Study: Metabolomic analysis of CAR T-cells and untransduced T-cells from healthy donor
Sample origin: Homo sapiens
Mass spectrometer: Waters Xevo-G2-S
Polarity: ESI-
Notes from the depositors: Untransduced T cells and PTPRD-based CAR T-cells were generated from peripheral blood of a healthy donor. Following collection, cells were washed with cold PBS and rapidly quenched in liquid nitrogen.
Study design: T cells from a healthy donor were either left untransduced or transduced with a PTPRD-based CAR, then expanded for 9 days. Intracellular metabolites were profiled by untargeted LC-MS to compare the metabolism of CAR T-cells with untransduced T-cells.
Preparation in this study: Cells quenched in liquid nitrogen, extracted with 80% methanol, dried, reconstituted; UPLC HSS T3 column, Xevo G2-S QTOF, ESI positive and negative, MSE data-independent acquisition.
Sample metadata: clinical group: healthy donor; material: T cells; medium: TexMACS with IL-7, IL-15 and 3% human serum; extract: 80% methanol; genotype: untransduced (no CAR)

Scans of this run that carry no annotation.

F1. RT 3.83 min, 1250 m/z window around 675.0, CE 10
175.0[1000]; 558.9[944]; 292.8[793]; 243.9[726]; 139.0[682]; 131.0[649]; 225.9[563]; 99.9[490]; 147.0[432]; 118.9[428];
216.9[413]; 79.0[400]; 207.9[400]; 198.9[387]; 147.9[385]; 134.1[371]; 113.0[358]; 304.9[334]; 178.9[325]; 196.9[319];
214.9[292]; 303.9[273]; 274.9[273]; 116.9[259]; 136.9[250]; 137.0[242]; 309.8[236]; 140.9[222]; 185.0[219]; 97.0[210];
237.1[183]; 290.8[179]; 149.9[177]; 148.9[176]; 234.9[165]; 157.0[161]

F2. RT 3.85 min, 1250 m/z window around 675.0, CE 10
175.0[1000]; 558.9[861]; 292.8[735]; 243.9[669]; 131.0[583]; 138.9[548]; 99.9[523]; 225.9[479]; 118.9[454]; 216.9[421];
147.0[410]; 207.9[363]; 113.0[355]; 134.1[353]; 79.0[346]; 147.9[336]; 198.9[327]; 196.9[316]; 178.9[308]; 137.0[300];
303.9[260]; 309.8[255]; 304.9[255]; 116.9[239]; 97.0[234]; 136.9[219]; 274.9[215]; 214.9[214]; 149.9[208]; 185.0[198];
140.9[166]; 226.9[157]; 77.0[153]; 87.0[152]; 237.1[150]; 103.0[146]

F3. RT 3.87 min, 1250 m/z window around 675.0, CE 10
558.9[1000]; 175.0[944]; 292.8[830]; 243.9[682]; 138.9[625]; 131.0[613]; 136.9[560]; 225.9[558]; 99.9[504]; 118.9[462];
113.0[452]; 216.9[445]; 147.0[439]; 207.9[402]; 198.9[383]; 79.0[375]; 147.9[349]; 134.1[346]; 196.9[321]; 178.9[296];
214.9[271]; 304.9[257]; 274.9[252]; 140.9[249]; 309.8[248]; 185.0[246]; 116.9[238]; 303.9[219]; 103.0[219]; 149.9[206];
237.1[188]; 157.0[183]; 87.0[182]; 97.0[177]; 234.9[176]; 530.0[162]

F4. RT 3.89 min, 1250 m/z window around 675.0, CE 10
175.0[1000]; 558.9[888]; 292.8[784]; 243.9[642]; 138.9[631]; 131.0[604]; 225.9[544]; 136.9[520]; 99.9[508]; 118.9[457];
113.0[435]; 147.0[423]; 216.9[414]; 207.9[413]; 134.1[375]; 79.0[373]; 147.9[362]; 198.9[329]; 178.9[319]; 103.0[278];
304.9[278]; 196.9[266]; 274.9[237]; 309.8[233]; 303.9[226]; 140.9[225]; 214.9[225]; 116.9[220]; 97.0[212]; 185.0[201];
157.0[179]; 149.9[176]; 290.8[176]; 194.9[171]; 559.9[167]; 150.9[150]

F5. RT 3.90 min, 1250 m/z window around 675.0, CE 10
175.0[1000]; 558.9[920]; 292.8[720]; 138.9[639]; 131.0[607]; 243.9[593]; 99.9[557]; 225.9[525]; 136.9[490]; 118.9[464];
113.0[445]; 207.9[442]; 147.0[426]; 216.9[408]; 147.9[376]; 79.0[372]; 198.9[353]; 134.1[345]; 178.9[321]; 196.9[284];
309.8[264]; 116.9[263]; 214.9[262]; 304.9[258]; 303.9[233]; 274.9[231]; 97.0[229]; 103.0[199]; 227.9[185]; 185.0[183];
140.9[179]; 237.1[167]; 226.9[162]; 290.8[159]; 80.0[153]; 149.9[151]

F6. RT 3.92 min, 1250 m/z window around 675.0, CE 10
558.9[1000]; 175.0[951]; 292.8[910]; 139.0[719]; 131.0[713]; 243.9[653]; 1304.2[652]; 99.9[623]; 225.9[607]; 136.9[555];
1304.7[533]; 216.9[511]; 1303.7[467]; 118.9[461]; 207.9[460]; 147.0[450]; 134.1[416]; 171.0[403]; 79.0[403]; 116.9[402];
147.9[389]; 178.9[376]; 198.9[348]; 196.9[328]; 97.0[315]; 113.0[312]; 237.1[266]; 214.9[263]; 274.9[258]; 304.9[255];
309.8[246]; 80.0[242]; 140.9[236]; 303.9[232]; 290.8[222]; 149.9[208]

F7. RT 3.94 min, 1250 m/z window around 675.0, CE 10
1304.2[1000]; 1304.7[777]; 558.9[768]; 1303.7[696]; 175.0[647]; 171.0[622]; 292.8[606]; 139.0[515]; 99.9[505]; 116.9[483];
97.0[448]; 131.0[428]; 243.9[399]; 118.9[387]; 225.9[331]; 147.9[301]; 216.9[292]; 147.0[262]; 198.9[261]; 207.9[260];
237.1[251]; 79.0[248]; 137.0[232]; 134.1[216]; 178.9[211]; 140.9[208]; 426.0[188]; 185.0[188]; 330.9[178]; 225.0[166];
309.8[165]; 304.9[157]; 80.0[155]; 274.9[140]; 113.0[140]; 214.9[139]

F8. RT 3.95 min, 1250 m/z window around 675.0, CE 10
1304.2[1000]; 292.8[850]; 558.9[816]; 171.0[809]; 1304.7[791]; 1303.7[727]; 116.9[627]; 97.0[599]; 175.0[572]; 138.9[545];
225.0[478]; 99.9[470]; 243.9[357]; 131.0[355]; 118.9[345]; 225.9[343]; 426.0[323]; 216.9[279]; 198.9[271]; 137.0[269];
330.9[260]; 237.1[254]; 178.9[247]; 309.8[246]; 207.9[244]; 147.9[242]; 79.0[241]; 147.0[222]; 583.3[200]; 185.0[193];
196.9[180]; 140.9[174]; 80.0[168]; 530.0[168]; 346.1[162]; 194.9[162]

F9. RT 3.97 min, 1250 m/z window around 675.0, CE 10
171.0[1000]; 558.9[988]; 292.8[894]; 116.9[832]; 97.0[740]; 139.0[687]; 175.0[667]; 225.0[585]; 1304.2[572]; 99.9[552];
131.0[517]; 118.9[487]; 1304.7[487]; 243.9[472]; 1303.7[449]; 225.9[408]; 198.9[397]; 216.9[360]; 178.9[347]; 237.1[340];
207.9[322]; 147.0[321]; 147.9[319]; 426.0[315]; 137.0[308]; 309.8[293]; 79.0[290]; 140.9[289]; 196.9[262]; 330.9[258];
80.0[212]; 185.0[200]; 134.1[198]; 214.9[183]; 149.9[169]; 194.9[169]

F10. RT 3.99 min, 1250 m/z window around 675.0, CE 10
558.9[1000]; 292.8[874]; 171.0[827]; 175.0[800]; 116.9[713]; 99.9[652]; 97.0[650]; 138.9[642]; 131.0[544]; 243.9[537];
118.9[534]; 225.9[512]; 405.2[448]; 198.9[433]; 147.0[430]; 137.0[417]; 216.9[402]; 147.9[383]; 225.1[360]; 79.0[352];
207.9[346]; 178.9[328]; 237.1[314]; 140.9[259]; 309.8[255]; 196.9[253]; 134.1[248]; 426.0[234]; 330.9[232]; 80.0[223];
290.8[221]; 274.9[206]; 149.9[196]; 304.9[195]; 185.0[194]; 214.9[187]

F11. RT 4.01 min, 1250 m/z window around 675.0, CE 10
558.9[1000]; 175.0[918]; 405.2[887]; 292.8[782]; 99.9[681]; 138.9[620]; 131.0[554]; 225.9[537]; 243.9[535]; 171.0[518];
116.9[506]; 97.0[461]; 118.9[450]; 136.9[449]; 147.0[408]; 216.9[408]; 198.9[367]; 207.9[355]; 178.9[347]; 79.0[338];
147.9[313]; 196.9[298]; 309.8[282]; 237.1[280]; 185.0[249]; 134.1[241]; 113.0[230]; 274.9[228]; 140.9[208]; 304.9[197];
303.9[196]; 80.0[196]; 87.0[195]; 214.9[193]; 149.9[185]; 148.9[157]

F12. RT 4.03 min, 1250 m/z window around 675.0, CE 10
175.0[1000]; 558.9[942]; 292.8[783]; 138.9[682]; 243.9[661]; 99.9[634]; 131.0[597]; 225.9[565]; 136.9[479]; 405.2[449];
216.9[438]; 79.0[436]; 147.0[431]; 118.9[427]; 198.9[381]; 207.9[376]; 113.0[346]; 134.1[338]; 147.9[328]; 196.9[324];
116.9[320]; 97.0[309]; 178.9[280]; 304.9[273]; 274.9[257]; 309.8[232]; 214.9[227]; 140.9[202]; 148.9[199]; 237.1[197];
303.9[195]; 185.0[193]; 149.9[186]; 87.0[186]; 157.0[166]; 226.9[161]

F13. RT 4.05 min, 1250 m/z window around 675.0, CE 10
175.0[1000]; 558.9[889]; 292.8[757]; 99.9[609]; 131.0[590]; 138.9[588]; 225.9[568]; 243.9[564]; 136.9[462]; 113.0[436];
118.9[433]; 147.9[417]; 79.0[410]; 216.9[410]; 147.0[409]; 207.9[389]; 196.9[374]; 198.9[357]; 134.1[323]; 178.9[303];
116.9[286]; 304.9[273]; 97.0[266]; 214.9[264]; 140.9[240]; 303.9[231]; 274.9[225]; 148.9[191]; 157.0[180]; 185.0[178];
290.8[174]; 226.9[167]; 309.8[163]; 87.0[162]; 157.0[160]; 227.9[156]

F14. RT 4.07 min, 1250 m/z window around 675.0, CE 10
175.0[1000]; 558.9[895]; 292.8[796]; 243.9[652]; 131.0[623]; 139.0[611]; 225.9[576]; 99.9[541]; 136.9[522]; 118.9[500];
216.9[439]; 198.9[410]; 113.0[409]; 207.9[402]; 147.0[395]; 196.9[371]; 134.1[368]; 79.0[365]; 147.9[355]; 178.9[337];
304.9[280]; 116.9[265]; 274.9[243]; 97.0[243]; 303.9[238]; 214.9[231]; 140.9[224]; 185.0[223]; 309.8[219]; 784.2[197];
290.8[185]; 87.0[173]; 226.9[172]; 237.1[172]; 149.9[168]; 150.9[166]

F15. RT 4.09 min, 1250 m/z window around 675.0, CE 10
175.0[1000]; 558.9[820]; 292.8[781]; 243.9[685]; 131.0[622]; 225.9[602]; 138.9[592]; 99.9[555]; 113.0[497]; 118.9[482];
136.9[480]; 147.9[438]; 147.0[429]; 207.9[421]; 216.9[414]; 79.0[362]; 178.9[347]; 196.9[347]; 198.9[342]; 134.1[341];
304.9[309]; 97.0[275]; 303.9[268]; 274.9[262]; 116.9[260]; 784.2[249]; 214.9[241]; 140.9[230]; 309.8[223]; 185.0[191];
1061.5[190]; 87.0[184]; 226.9[181]; 234.9[181]; 237.1[177]; 103.0[159]

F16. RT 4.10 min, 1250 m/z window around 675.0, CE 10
175.0[1000]; 558.9[764]; 292.8[660]; 131.0[569]; 243.9[564]; 138.9[533]; 99.9[520]; 225.9[516]; 136.9[512]; 118.9[448];
147.0[424]; 113.0[371]; 216.9[369]; 79.0[358]; 207.9[352]; 147.9[344]; 134.1[337]; 198.9[324]; 178.9[304]; 784.2[285];
196.9[272]; 1061.5[269]; 116.9[263]; 97.0[252]; 214.9[252]; 304.9[251]; 1061.0[248]; 274.9[224]; 309.8[201]; 140.9[199];
303.9[198]; 185.0[194]; 87.0[177]; 157.0[173]; 530.0[166]; 227.9[166]

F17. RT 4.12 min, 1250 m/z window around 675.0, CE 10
175.0[1000]; 558.9[912]; 292.8[751]; 138.9[653]; 243.9[650]; 131.0[636]; 99.9[622]; 225.9[567]; 136.9[513]; 118.9[448];
147.0[442]; 207.9[420]; 216.9[420]; 113.0[412]; 198.9[394]; 784.2[389]; 79.0[361]; 134.1[325]; 147.9[322]; 178.9[295];
196.9[294]; 116.9[292]; 97.0[282]; 304.9[266]; 140.9[248]; 185.0[243]; 214.9[232]; 309.8[226]; 273.1[223]; 274.9[218];
303.9[208]; 1061.0[189]; 237.1[188]; 87.0[179]; 226.9[171]; 157.0[169]

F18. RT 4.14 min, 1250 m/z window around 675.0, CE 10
175.0[1000]; 273.1[822]; 558.9[728]; 292.8[645]; 139.0[597]; 243.9[596]; 131.0[569]; 99.9[528]; 295.1[480]; 136.9[475];
311.1[467]; 225.9[443]; 113.0[419]; 216.9[378]; 118.9[370]; 784.2[344]; 207.9[335]; 147.0[326]; 357.1[322]; 79.0[289];
341.1[289]; 178.9[280]; 116.9[276]; 147.9[276]; 304.9[270]; 134.1[269]; 267.1[268]; 198.9[255]; 196.9[252]; 217.1[220];
97.0[219]; 274.9[211]; 214.9[197]; 185.0[188]; 309.8[187]; 303.9[180]

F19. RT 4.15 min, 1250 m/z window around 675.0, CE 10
273.1[1000]; 175.0[812]; 558.9[594]; 292.8[511]; 99.9[467]; 295.1[452]; 243.9[432]; 131.0[430]; 311.1[418]; 138.9[404];
225.9[385]; 136.9[340]; 357.1[323]; 118.9[321]; 216.9[315]; 113.0[311]; 147.0[301]; 341.1[273]; 207.9[272]; 784.2[271];
198.9[257]; 116.9[252]; 267.1[252]; 79.0[249]; 97.0[244]; 196.9[236]; 147.9[234]; 134.1[221]; 178.9[207]; 304.9[206];
214.9[187]; 217.1[184]; 185.0[174]; 425.1[167]; 274.1[162]; 140.9[162]

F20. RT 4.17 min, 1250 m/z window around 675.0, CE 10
273.1[1000]; 175.0[820]; 558.9[681]; 99.9[579]; 292.8[574]; 243.9[508]; 138.9[505]; 131.0[477]; 225.9[427]; 136.9[363];
784.2[356]; 116.9[352]; 118.9[345]; 216.9[333]; 207.9[319]; 198.9[316]; 147.0[313]; 79.0[301]; 97.0[288]; 147.9[281];
113.0[280]; 295.1[272]; 178.9[247]; 311.1[239]; 134.1[229]; 304.9[218]; 357.1[211]; 237.1[202]; 196.9[193]; 188.1[184];
185.0[183]; 140.9[176]; 274.9[163]; 267.1[158]; 341.1[155]; 87.0[151]

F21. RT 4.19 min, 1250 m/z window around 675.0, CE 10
175.0[1000]; 558.9[899]; 292.8[726]; 99.9[722]; 138.9[659]; 131.0[581]; 116.9[567]; 243.9[562]; 225.9[552]; 273.1[513];
136.9[490]; 118.9[477]; 147.0[473]; 216.9[458]; 198.9[405]; 784.2[402]; 147.9[397]; 97.0[374]; 178.9[359]; 207.9[349];
79.0[346]; 196.9[338]; 113.0[319]; 304.9[277]; 134.1[258]; 140.9[248]; 185.0[245]; 274.9[237]; 237.1[226]; 309.8[207];
214.9[191]; 149.9[188]; 346.1[178]; 303.9[177]; 194.9[173]; 148.9[171]

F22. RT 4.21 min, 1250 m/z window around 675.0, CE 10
558.9[1000]; 175.0[999]; 292.8[878]; 138.9[818]; 99.9[780]; 131.0[736]; 243.9[695]; 225.9[632]; 136.9[580]; 118.9[554];
116.9[542]; 147.0[512]; 198.9[471]; 216.9[470]; 147.9[430]; 97.0[421]; 207.9[418]; 79.0[400]; 196.9[377]; 113.0[366];
784.2[352]; 134.1[334]; 140.9[325]; 178.9[325]; 304.9[307]; 309.8[284]; 214.9[268]; 237.1[266]; 185.0[257]; 274.9[241];
149.9[237]; 303.9[228]; 346.1[194]; 157.0[194]; 234.9[187]; 148.9[187]

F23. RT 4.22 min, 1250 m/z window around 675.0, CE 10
175.0[1000]; 558.9[844]; 99.9[679]; 292.8[663]; 243.9[621]; 138.9[612]; 131.0[604]; 225.9[587]; 136.9[532]; 147.0[477];
116.9[436]; 118.9[433]; 216.9[425]; 147.9[395]; 113.0[394]; 207.9[394]; 79.0[366]; 165.0[345]; 198.9[335]; 97.0[325];
196.9[312]; 339.2[302]; 178.9[291]; 185.0[268]; 304.9[264]; 784.2[257]; 129.1[257]; 309.8[255]; 134.1[245]; 140.9[207];
274.9[204]; 237.1[202]; 303.9[199]; 214.9[198]; 87.0[190]; 148.9[172]

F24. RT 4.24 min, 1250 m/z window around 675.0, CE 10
175.0[1000]; 558.9[974]; 99.9[767]; 292.8[716]; 131.0[688]; 243.9[653]; 138.9[639]; 225.9[579]; 147.0[578]; 136.9[535];
118.9[506]; 207.9[447]; 113.0[441]; 79.0[422]; 216.9[395]; 129.1[387]; 198.9[386]; 147.9[381]; 116.9[379]; 178.9[342];
165.0[330]; 134.1[324]; 196.9[310]; 214.9[294]; 97.0[278]; 185.0[268]; 140.9[264]; 309.8[263]; 274.9[257]; 339.2[255];
304.9[247]; 187.0[237]; 121.0[230]; 303.9[221]; 87.0[209]; 784.2[196]

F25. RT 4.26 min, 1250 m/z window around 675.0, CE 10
175.0[1000]; 558.9[878]; 292.8[740]; 131.0[717]; 138.9[646]; 99.9[639]; 243.9[571]; 225.9[571]; 129.1[565]; 136.9[527];
147.0[517]; 118.9[469]; 207.9[443]; 216.9[407]; 147.9[392]; 198.9[379]; 116.9[368]; 113.0[361]; 79.0[353]; 178.9[323];
196.9[320]; 134.1[303]; 197.0[292]; 187.0[266]; 304.9[252]; 97.0[251]; 140.9[249]; 214.9[242]; 274.9[238]; 185.0[214];
303.9[209]; 309.8[196]; 87.0[185]; 150.9[174]; 259.0[174]; 149.9[172]

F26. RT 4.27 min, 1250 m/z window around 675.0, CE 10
175.0[1000]; 558.9[853]; 131.0[734]; 292.8[726]; 243.9[714]; 129.1[634]; 99.9[632]; 139.0[629]; 147.0[600]; 225.9[566];
136.9[554]; 118.9[482]; 216.9[440]; 113.0[430]; 207.9[417]; 198.9[382]; 79.0[378]; 196.9[367]; 116.9[359]; 147.9[349];
197.0[335]; 134.1[307]; 178.9[305]; 187.0[267]; 185.0[253]; 304.9[250]; 214.9[249]; 274.9[245]; 140.9[245]; 309.8[244];
303.9[227]; 259.0[208]; 149.9[208]; 87.0[190]; 97.0[185]; 227.9[172]

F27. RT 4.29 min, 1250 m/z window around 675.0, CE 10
175.0[1000]; 292.8[819]; 558.9[804]; 131.0[762]; 243.9[692]; 138.9[675]; 129.1[670]; 99.9[629]; 136.9[564]; 147.0[561];
225.9[513]; 118.9[508]; 216.9[445]; 113.0[418]; 207.9[403]; 79.0[395]; 116.9[361]; 147.9[344]; 198.9[343]; 134.1[341];
196.9[330]; 197.0[326]; 178.9[318]; 140.9[281]; 304.9[265]; 214.9[261]; 274.9[256]; 185.0[240]; 303.9[232]; 97.0[228];
309.8[206]; 259.0[195]; 149.9[188]; 87.0[184]; 187.0[182]; 290.8[178]

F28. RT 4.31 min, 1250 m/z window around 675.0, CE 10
175.0[1000]; 558.9[861]; 292.8[741]; 131.0[720]; 243.9[666]; 138.9[654]; 99.9[631]; 225.9[542]; 129.1[509]; 136.9[482];
118.9[474]; 147.0[472]; 113.0[427]; 216.9[410]; 207.9[395]; 198.9[355]; 147.9[347]; 134.1[341]; 79.0[335]; 116.9[326];
196.9[324]; 178.9[317]; 304.9[282]; 214.9[263]; 303.9[252]; 274.9[248]; 197.0[227]; 140.9[225]; 309.8[213]; 97.0[210];
185.0[192]; 87.0[188]; 149.9[181]; 77.0[169]; 227.9[169]; 148.9[168]

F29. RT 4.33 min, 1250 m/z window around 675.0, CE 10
175.0[1000]; 558.9[818]; 292.8[751]; 131.0[686]; 243.9[646]; 138.9[598]; 99.9[587]; 136.9[551]; 225.9[535]; 147.0[508];
216.9[454]; 113.0[450]; 118.9[449]; 207.9[418]; 79.0[383]; 147.9[380]; 198.9[353]; 134.1[331]; 196.9[330]; 178.9[309];
129.1[298]; 116.9[277]; 214.9[254]; 274.9[250]; 303.9[249]; 304.9[243]; 185.0[231]; 309.8[230]; 1231.7[216]; 97.0[211];
140.9[202]; 149.9[185]; 87.0[185]; 1231.2[183]; 227.9[179]; 103.0[178]

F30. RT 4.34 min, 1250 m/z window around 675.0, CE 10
175.0[1000]; 558.9[737]; 292.8[629]; 131.0[598]; 243.9[592]; 138.9[581]; 99.9[544]; 136.9[523]; 225.9[490]; 147.0[452];
113.0[433]; 216.9[408]; 118.9[377]; 207.9[370]; 198.9[335]; 79.0[319]; 147.9[311]; 116.9[302]; 196.9[280]; 178.9[268];
304.9[252]; 274.9[239]; 134.1[234]; 309.8[233]; 97.0[220]; 185.0[211]; 214.9[210]; 303.9[178]; 149.9[173]; 140.9[171];
237.1[162]; 129.1[160]; 157.0[157]; 87.0[155]; 141.0[147]; 148.9[147]

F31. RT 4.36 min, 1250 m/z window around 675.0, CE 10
175.0[1000]; 558.9[816]; 243.9[692]; 292.8[686]; 139.0[642]; 99.9[601]; 131.0[559]; 136.9[514]; 225.9[503]; 113.0[464];
147.0[454]; 118.9[448]; 216.9[388]; 207.9[380]; 147.9[378]; 198.9[377]; 196.9[368]; 79.0[350]; 178.9[309]; 134.1[290];
116.9[281]; 140.9[271]; 309.8[251]; 185.0[251]; 274.9[249]; 214.9[246]; 304.9[246]; 303.9[238]; 149.9[207]; 87.0[207];
103.0[200]; 97.0[199]; 530.0[181]; 227.9[173]; 150.9[170]; 290.8[163]

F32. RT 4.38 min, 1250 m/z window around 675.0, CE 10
175.0[1000]; 558.9[775]; 292.8[669]; 131.0[602]; 243.9[563]; 99.9[558]; 138.9[544]; 136.9[510]; 225.9[497]; 113.0[458];
147.0[456]; 207.9[430]; 118.9[429]; 216.9[414]; 196.9[332]; 79.0[325]; 178.9[313]; 147.9[306]; 134.1[299]; 198.9[292];
116.9[290]; 304.9[257]; 214.9[234]; 309.8[223]; 274.9[220]; 303.9[214]; 97.0[207]; 185.0[206]; 140.9[187]; 157.0[180];
149.9[172]; 157.0[166]; 226.9[155]; 87.0[152]; 148.9[145]; 141.0[145]

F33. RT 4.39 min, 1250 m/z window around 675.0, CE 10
175.0[1000]; 558.9[758]; 292.8[687]; 131.0[634]; 243.9[625]; 138.9[617]; 99.9[576]; 225.9[555]; 136.9[514]; 113.0[468];
147.0[464]; 118.9[413]; 216.9[397]; 207.9[380]; 196.9[362]; 79.0[355]; 147.9[339]; 116.9[306]; 198.9[304]; 134.1[303];
304.9[301]; 178.9[298]; 214.9[254]; 303.9[243]; 309.8[242]; 274.9[222]; 140.9[201]; 157.0[187]; 185.0[183]; 87.0[171];
227.9[166]; 97.0[165]; 103.0[160]; 237.1[160]; 226.9[155]; 149.9[154]

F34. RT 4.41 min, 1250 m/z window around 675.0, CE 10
175.0[1000]; 558.9[771]; 292.8[714]; 138.9[627]; 131.0[624]; 99.9[603]; 243.9[598]; 225.9[518]; 136.9[507]; 147.0[462];
113.0[460]; 118.9[438]; 207.9[435]; 216.9[424]; 147.9[374]; 79.0[368]; 198.9[341]; 196.9[327]; 304.9[302]; 134.1[289];
116.9[276]; 178.9[271]; 214.9[270]; 274.9[243]; 303.9[233]; 309.8[227]; 97.0[223]; 185.0[209]; 140.9[192]; 237.1[178];
87.0[173]; 157.0[170]; 530.0[167]; 226.9[167]; 149.9[165]; 227.9[162]

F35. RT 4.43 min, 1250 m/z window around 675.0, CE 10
175.0[1000]; 558.9[792]; 131.0[648]; 292.8[648]; 138.9[639]; 99.9[601]; 243.9[583]; 225.9[490]; 136.9[476]; 216.9[466];
147.0[458]; 113.0[452]; 118.9[409]; 198.9[391]; 207.9[376]; 79.0[354]; 147.9[354]; 304.9[335]; 116.9[324]; 178.9[302];
134.1[290]; 274.9[275]; 196.9[262]; 214.9[240]; 309.8[234]; 140.9[231]; 303.9[217]; 185.0[206]; 97.0[199]; 149.9[182];
103.0[173]; 530.0[161]; 148.9[161]; 87.0[160]; 121.0[158]; 226.9[153]

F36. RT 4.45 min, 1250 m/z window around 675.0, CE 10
175.0[1000]; 558.9[721]; 243.9[619]; 292.8[571]; 131.0[564]; 138.9[554]; 99.9[536]; 225.9[511]; 136.9[484]; 113.0[433];
118.9[408]; 207.9[392]; 216.9[391]; 147.0[377]; 198.9[326]; 147.9[321]; 79.0[293]; 178.9[291]; 134.1[287]; 116.9[268];
196.9[268]; 214.9[262]; 274.9[261]; 97.0[258]; 449.2[251]; 304.9[247]; 303.9[207]; 103.0[204]; 140.9[197]; 87.0[195];
309.8[176]; 149.9[174]; 185.0[166]; 226.9[154]; 148.9[152]; 150.9[141]

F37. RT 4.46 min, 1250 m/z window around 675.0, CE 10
175.0[1000]; 449.2[822]; 558.9[758]; 131.0[634]; 292.8[626]; 139.0[605]; 99.9[573]; 243.9[535]; 136.9[505]; 225.9[484];
118.9[457]; 113.0[439]; 216.9[413]; 147.0[411]; 207.9[391]; 198.9[358]; 79.0[326]; 147.9[322]; 97.0[308]; 178.9[305];
196.9[302]; 134.1[299]; 304.9[289]; 274.9[260]; 116.9[247]; 185.0[238]; 303.9[222]; 309.8[221]; 140.9[207]; 214.9[205];
87.0[179]; 450.2[171]; 261.1[158]; 530.0[154]; 148.9[151]; 150.9[151]

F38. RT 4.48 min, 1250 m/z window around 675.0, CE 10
449.2[1000]; 175.0[933]; 558.9[697]; 138.9[577]; 292.8[576]; 243.9[568]; 99.9[553]; 131.0[539]; 136.9[457]; 225.9[435];
113.0[422]; 147.0[416]; 118.9[414]; 216.9[359]; 207.9[353]; 147.9[330]; 178.9[327]; 198.9[300]; 97.0[299]; 134.1[294];
196.9[290]; 304.9[261]; 116.9[260]; 79.0[259]; 261.1[249]; 214.9[207]; 274.9[204]; 303.9[202]; 450.2[199]; 309.8[179];
140.9[176]; 185.0[171]; 87.0[164]; 157.0[160]; 149.9[158]; 77.0[149]

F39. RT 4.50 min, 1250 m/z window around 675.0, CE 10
175.0[1000]; 558.9[757]; 449.2[727]; 243.9[668]; 131.0[645]; 138.9[628]; 99.9[619]; 292.8[576]; 225.9[530]; 147.0[484];
136.9[480]; 216.9[448]; 113.0[444]; 118.9[413]; 207.9[387]; 198.9[375]; 196.9[336]; 79.0[334]; 147.9[330]; 134.1[322];
178.9[317]; 116.9[307]; 304.9[297]; 97.0[290]; 274.9[265]; 214.9[261]; 261.1[256]; 303.9[229]; 140.9[220]; 309.8[209];
185.0[208]; 87.0[188]; 226.9[170]; 149.9[165]; 103.0[164]; 77.0[162]

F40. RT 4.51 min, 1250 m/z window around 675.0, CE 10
175.0[1000]; 558.9[678]; 131.0[633]; 292.8[631]; 138.9[603]; 243.9[599]; 99.9[569]; 147.0[479]; 225.9[457]; 118.9[434];
113.0[412]; 216.9[375]; 207.9[360]; 178.9[358]; 137.0[347]; 147.9[339]; 198.9[337]; 196.9[318]; 304.9[303]; 79.0[292];
134.1[276]; 116.9[268]; 449.2[262]; 214.9[254]; 136.9[244]; 274.9[238]; 97.0[211]; 140.9[202]; 303.9[197]; 290.8[183];
309.8[176]; 185.0[174]; 148.9[174]; 1262.6[174]; 1263.0[172]; 103.0[163]
